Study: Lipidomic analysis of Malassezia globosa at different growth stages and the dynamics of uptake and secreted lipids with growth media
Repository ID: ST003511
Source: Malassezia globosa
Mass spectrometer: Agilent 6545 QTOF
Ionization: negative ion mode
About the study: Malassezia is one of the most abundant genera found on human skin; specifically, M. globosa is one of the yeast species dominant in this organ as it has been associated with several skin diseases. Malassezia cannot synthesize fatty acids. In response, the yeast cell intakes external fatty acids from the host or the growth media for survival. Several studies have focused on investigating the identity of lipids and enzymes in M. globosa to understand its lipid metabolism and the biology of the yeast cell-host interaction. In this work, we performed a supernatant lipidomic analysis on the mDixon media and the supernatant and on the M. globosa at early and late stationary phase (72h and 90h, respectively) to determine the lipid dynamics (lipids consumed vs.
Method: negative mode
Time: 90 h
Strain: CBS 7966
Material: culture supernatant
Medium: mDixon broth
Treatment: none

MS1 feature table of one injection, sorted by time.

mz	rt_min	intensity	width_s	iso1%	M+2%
561.282	1.32	9.9e2	3	-	-
311.223	1.32	2.0e3	5	-	-
337.239	1.32	1.1e3	4	-	-
121.041	1.33	1.0e3	6	-	-
106.040	1.33	9.6e2	1	-	-
116.026	1.34	1.4e3	2	-	-
447.312	1.34	1.2e3	4	-	-
109.041	1.35	1.9e3	6	-	-
909.623	1.37	2.4e3	2	85	39
840.601	1.37	1.7e3	3	49	-
287.224	1.37	1.1e3	4	-	-
544.339	1.37	1.0e3	3	-	-
504.316	1.37	9.8e2	3	-	-
475.324	1.37	2.1e3	2	-	-
923.640	1.37	1.5e3	3	65	-
530.212	1.37	1.3e3	2	-	-
521.331	1.38	2.4e3	3	-	-
887.615	1.38	2.0e3	3	71	32
519.331	1.38	1.9e3	3	-	-
468.290	1.38	1.7e3	3	40	44
744.491	1.38	1.4e3	2	56	-
758.505	1.38	1.4e3	3	-	-
532.238	1.38	1.4e3	2	-	-
593.155	1.38	1.3e3	3	-	-
772.522	1.38	1.2e3	2	73	-
873.620	1.38	1.1e3	2	53	-
547.310	1.38	2.2e3	3	-	-
239.129	1.38	1.6e3	3	-	-
545.329	1.38	1.3e3	3	-	-
595.152	1.38	9.5e2	3	-	-
213.150	1.39	1.2e3	2	-	-
517.291	1.39	1.1e3	4	-	-
481.284	1.39	1.7e3	2	41	-
195.139	1.40	1.1e3	3	-	-
132.923	1.40	9.8e2	6	-	-
493.318	1.42	1.8e3	3	49	-
426.266	1.45	1.4e3	3	-	-
119.025	1.45	1.2e3	12	-	-
490.355	1.46	1.4e3	3	29	-
389.271	1.47	2.1e3	3	24	-
436.308	1.48	1.9e3	3	46	-
169.834	1.49	1.6e3	6	-	-
167.836	1.51	1.3e3	6	-	-
287.224	1.53	1.7e3	3	-	-
179.014	1.53	1.1e3	6	-	-
745.441	1.54	2.1e3	2	42	-
843.564	1.54	1.9e3	4	75	-
548.292	1.54	1.8e3	4	-	-
507.279	1.54	1.5e3	4	-	-
1346.792	1.54	1.5e3	4	57	-
353.202	1.54	1.5e3	3	-	-
515.260	1.54	1.4e3	4	34	-
528.311	1.54	1.3e3	4	52	-
127.113	1.54	1.2e3	3	-	-
571.141	1.54	1.2e3	4	-	-
593.291	1.54	1.2e3	4	-	-
363.047	1.54	9.8e2	3	-	-
365.046	1.54	9.5e2	2	-	-
397.228	1.54	9.0e2	3	-	-
985.674	1.54	2.4e3	2	72	27
157.015	1.54	1.9e3	5	-	-
950.598	1.54	1.9e3	3	72	24
134.037	1.54	1.8e3	5	-	-
910.517	1.54	1.8e3	3	48	-
266.169	1.54	1.8e3	2	-	-
266.183	1.54	1.1e3	3	-	-
915.567	1.54	1.1e3	3	-	-
538.354	1.54	1.1e3	3	-	-
967.567	1.54	1.0e3	3	-	-
832.542	1.54	9.3e2	2	56	-
333.208	1.55	2.3e3	3	35	-
478.287	1.55	2.2e3	4	-	-
535.173	1.55	2.0e3	3	50	-
525.289	1.55	1.9e3	4	41	-
309.176	1.55	1.8e3	4	-	-
524.292	1.55	1.7e3	5	-	-
381.232	1.55	1.5e3	4	-	-
804.512	1.55	1.5e3	2	37	-
818.528	1.55	1.5e3	3	61	-
969.558	1.55	1.4e3	3	59	-
595.288	1.55	1.2e3	3	-	-
711.453	1.55	1.2e3	2	49	-
233.154	1.55	1.1e3	2	-	-
729.463	1.55	9.9e2	3	-	-
879.546	1.55	9.7e2	3	-	-
536.342	1.55	9.3e2	3	-	-
733.437	1.55	2.1e3	3	50	28
533.175	1.55	2.1e3	3	-	-
575.290	1.55	1.6e3	4	-	-
606.329	1.55	1.5e3	3	61	-
577.287	1.55	1.5e3	3	53	-
121.030	1.55	1.3e3	5	-	-
122.035	1.55	1.3e3	2	-	-
933.480	1.55	1.2e3	3	72	60
571.291	1.55	1.1e3	4	52	-
939.549	1.55	1.1e3	3	67	-
375.044	1.55	1.0e3	2	-	-
1351.804	1.55	1.0e3	4	89	71
1385.835	1.55	1.0e3	2	-	-
968.560	1.55	1.0e3	3	-	-
